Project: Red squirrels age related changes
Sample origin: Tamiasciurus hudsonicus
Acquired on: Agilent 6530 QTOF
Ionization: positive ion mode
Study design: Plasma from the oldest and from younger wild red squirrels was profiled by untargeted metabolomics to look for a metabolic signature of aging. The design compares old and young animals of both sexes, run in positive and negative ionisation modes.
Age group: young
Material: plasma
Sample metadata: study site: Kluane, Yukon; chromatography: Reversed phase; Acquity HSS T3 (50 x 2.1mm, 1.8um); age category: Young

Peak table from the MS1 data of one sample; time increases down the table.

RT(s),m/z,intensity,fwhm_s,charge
1455,812.535,1.7e3,6,-
1455,421.255,1.7e3,4,-
1455,751.572,7.8e3,5,1
1455,384.274,3.4e3,5,2
1455,897.485,2.5e3,6,-
1455,793.046,2.1e3,7,-
1455,129.978,2.1e3,9,-
1456,127.957,8.2e3,10,1
1456,846.530,4.7e3,4,-
1456,858.486,3.6e3,6,-
1456,824.568,3.6e3,3,1
1456,367.336,1.6e3,3,-
1456,901.724,7.4e3,4,1
1456,794.564,5.1e3,9,-
1456,142.991,4.7e3,10,-
1456,174.958,4.5e3,9,-
1456,159.982,4.3e3,9,-
1456,836.509,3.5e3,4,1
1456,803.550,3.3e3,7,-
1456,138.972,2.9e3,10,-
1456,176.953,2.6e3,6,-
1456,790.549,2.4e3,3,-
1456,812.545,2.3e3,4,-
1456,122.977,2.1e3,9,-
1456,608.998,1.8e3,11,-
1457,173.962,6.9e3,9,-
1457,878.558,4.1e3,4,1
1457,866.523,4.0e3,11,1
1457,116.986,3.7e3,10,-
1457,167.009,3.6e3,9,-
1457,155.003,2.7e3,9,-
1457,113.976,2.7e3,10,-
1457,205.987,2.5e3,10,-
1457,214.988,2.5e3,9,-
1457,133.931,2.5e3,6,-
1457,818.549,2.2e3,4,-
1457,820.533,2.0e3,4,-
1457,110.009,1.7e3,11,-
1457,788.548,6.7e3,4,-
1457,754.538,6.6e3,4,-
1457,862.510,5.7e3,4,1
1457,182.969,5.2e3,8,-
1457,469.366,4.6e3,4,1
1457,872.537,4.4e3,5,1
1457,884.497,3.5e3,11,1
1457,857.567,3.3e3,5,-
1457,429.374,3.2e3,4,-
1457,97.969,2.1e3,10,-
1457,874.496,2.0e3,7,1
1457,139.982,2.0e3,9,-
1457,385.756,1.9e3,5,-
1457,412.263,1.8e3,11,-
1457,865.511,1.7e3,6,-
1457,831.019,1.7e3,9,1
1458,792.548,7.6e3,11,1
1458,795.564,3.1e3,10,1
1458,923.498,2.9e3,11,1
1458,876.479,1.8e3,8,1
1458,372.272,7.9e3,4,2
1458,766.567,7.2e3,5,-
1458,420.748,5.1e3,9,2
1458,810.537,4.6e3,8,1
1458,763.049,3.1e3,4,2
1458,803.037,2.5e3,6,-
1458,402.770,2.2e3,5,2
1458,401.770,2.0e3,4,-
1459,419.749,8.8e3,14,2
1459,771.571,5.7e3,9,-
1459,617.278,4.0e3,4,1
1459,775.049,2.2e3,11,-
1459,504.346,4.4e3,5,1
1459,836.531,2.9e3,2,2
1459,821.533,1.9e3,6,2
1459,762.513,1.7e3,4,-
1460,816.550,7.8e3,6,2
1460,822.529,5.4e3,8,2
1460,896.535,2.2e3,6,-
1460,835.030,3.7e3,4,-
1460,385.167,3.6e3,5,1
1460,430.748,2.9e3,4,-
1461,825.539,7.3e3,4,2
1461,835.547,5.3e3,6,1
1461,431.750,4.9e3,5,2
1461,890.519,3.3e3,4,-
1461,847.533,2.9e3,10,2
1461,444.758,2.8e3,4,2
1461,838.548,2.7e3,4,2
1461,908.497,2.6e3,5,-
1461,444.259,2.4e3,4,-
1461,755.592,2.2e3,3,-
1461,842.051,2.1e3,4,-
1461,909.514,1.8e3,3,-
1461,947.498,1.8e3,5,1
1461,764.526,7.4e3,3,1
1461,435.771,6.3e3,4,2
1461,378.273,4.2e3,3,2
1461,836.034,3.4e3,7,1
1461,433.258,2.0e3,4,-
1461,910.509,1.7e3,6,1
1462,817.550,5.4e3,7,2
1462,772.559,4.0e3,7,-
1462,704.565,1.8e3,3,-
1462,814.546,7.7e3,6,2
1462,591.262,6.6e3,17,1
1462,433.753,2.0e3,4,2
1463,361.168,7.4e3,4,1
1463,823.532,5.2e3,7,2
1463,418.749,4.4e3,4,2
1463,820.552,1.8e3,4,-
1463,811.544,7.1e3,3,1
1464,811.028,8.0e3,4,1
1464,794.053,2.0e3,5,1
1465,740.526,3.9e3,3,1
1465,798.532,3.8e3,5,2
1465,720.553,2.4e3,4,1
1465,813.034,1.7e3,4,-
1466,789.540,7.3e3,3,2
1469,716.521,6.0e3,4,1
1469,784.047,1.9e3,5,-
1469,651.908,1.9e3,5,2
1470,407.748,6.0e3,5,2
1470,406.748,4.8e3,5,2
1470,479.331,3.6e3,5,1
1470,854.564,3.5e3,5,1
1470,408.747,3.0e3,6,2
1470,860.499,2.9e3,7,-
1470,769.559,2.9e3,5,2
1470,786.026,2.8e3,4,-
1470,790.547,4.8e3,5,-
1470,754.573,3.7e3,4,-
1470,793.042,3.5e3,3,1
1470,420.259,3.5e3,13,-
1470,756.550,2.9e3,9,-
1470,404.761,2.5e3,3,2
1470,381.353,2.4e3,4,1
1470,848.534,1.9e3,3,-
1471,410.761,5.4e3,4,2
1471,169.982,2.2e3,5,-
1471,900.504,1.8e3,6,1
1471,806.057,6.6e3,4,-
1471,814.566,6.6e3,4,-
1471,812.034,5.8e3,5,-
1471,794.574,5.2e3,6,-
1471,743.601,2.6e3,3,1
1471,815.045,2.2e3,11,-
1471,818.052,2.1e3,6,-
1471,795.055,1.9e3,3,-
1472,824.039,2.2e3,5,-
1472,415.776,2.1e3,3,2
1472,892.538,2.1e3,5,1
1472,361.168,4.8e3,4,1
1472,432.756,4.7e3,4,2
1472,836.544,4.3e3,3,2
1472,910.520,2.6e3,5,1
1472,445.267,2.3e3,4,2
1472,174.957,1.8e3,7,-
1472,432.256,1.8e3,5,-
1472,849.552,1.7e3,5,2
1473,431.756,2.9e3,4,2
1473,822.568,1.7e3,7,-
1473,768.579,8.7e3,3,1
1473,824.542,5.6e3,5,2
1473,799.545,2.5e3,6,-
1473,794.055,2.3e3,10,-
1473,823.547,2.3e3,7,-
1474,819.064,4.2e3,5,1
1474,791.045,4.1e3,7,-
1475,339.165,3.7e3,12,1
1475,796.073,2.1e3,10,-
1476,811.570,4.8e3,4,-
1476,677.924,1.9e3,6,1
1476,805.057,5.2e3,6,-
1476,804.880,1.9e3,8,-
1476,792.039,1.7e3,6,-
1477,337.168,8.7e3,7,1
1477,783.042,3.1e3,5,-
1477,421.756,3.0e3,8,2
1477,617.278,7.7e3,9,1
1477,764.530,6.9e3,4,1
1477,420.757,5.9e3,8,2
1477,419.756,4.5e3,8,-
1477,810.055,1.7e3,3,-
1478,431.388,6.7e3,4,-
1478,433.267,3.6e3,7,2
1478,868.540,3.3e3,9,1
1478,430.381,3.3e3,3,-
1478,886.514,3.2e3,8,-
1478,799.563,2.3e3,3,-
1478,390.753,2.1e3,4,2
1478,429.370,1.9e3,4,-
1478,859.598,5.6e3,8,1
1478,748.530,5.0e3,4,1
1478,880.577,3.5e3,5,1
1478,874.548,2.6e3,7,1
1478,770.544,2.3e3,3,1
1478,866.533,1.8e3,11,-
1479,140.995,7.7e3,6,-
1479,842.566,6.9e3,4,1
1479,777.066,5.6e3,4,2
1479,101.965,3.8e3,6,-
